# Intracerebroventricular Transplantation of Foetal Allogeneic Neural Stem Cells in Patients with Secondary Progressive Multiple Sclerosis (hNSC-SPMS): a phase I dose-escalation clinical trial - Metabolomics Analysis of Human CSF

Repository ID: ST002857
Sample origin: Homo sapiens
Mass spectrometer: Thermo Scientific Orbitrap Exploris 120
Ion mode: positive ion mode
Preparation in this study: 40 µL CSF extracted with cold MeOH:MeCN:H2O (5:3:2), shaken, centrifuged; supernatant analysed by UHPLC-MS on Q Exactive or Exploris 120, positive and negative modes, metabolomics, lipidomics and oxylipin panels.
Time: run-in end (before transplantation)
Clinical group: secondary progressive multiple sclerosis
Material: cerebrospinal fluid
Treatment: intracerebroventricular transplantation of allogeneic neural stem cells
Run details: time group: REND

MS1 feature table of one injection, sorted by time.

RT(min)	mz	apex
1.78	261.131	3.3e5
1.78	239.149	1.8e5
1.78	152.107	1.6e5
1.78	189.980	3.3e4
1.79	261.144	3.6e5
1.79	159.092	2.0e5
1.79	300.198	1.8e5
1.79	146.060	1.6e5
1.79	880.603	1.6e5
1.79	227.079	9.3e4
1.79	192.976	9.1e4
1.79	485.113	8.2e4
1.79	231.120	8.0e4
1.79	195.993	8.0e4
1.79	249.061	6.7e4
1.79	172.133	6.7e4
1.79	163.034	6.3e4
1.79	257.147	6.1e4
1.79	169.097	4.6e4
1.79	383.204	3.4e4
1.79	113.964	4.3e5
1.79	199.988	4.2e5
1.79	140.068	3.5e5
1.79	154.990	3.4e5
1.79	316.212	2.7e5
1.79	305.157	2.4e5
1.79	190.979	1.7e5
1.79	115.964	1.3e5
1.79	123.964	1.1e5
1.79	156.991	9.9e4
1.79	762.386	9.6e4
1.79	115.076	7.7e4
1.79	174.029	4.9e4
1.79	117.960	4.9e4
1.79	344.182	4.8e4
1.79	156.042	4.8e4
1.79	116.962	4.1e4
1.79	113.060	3.9e4
1.79	178.991	3.8e4
1.80	244.154	2.6e5
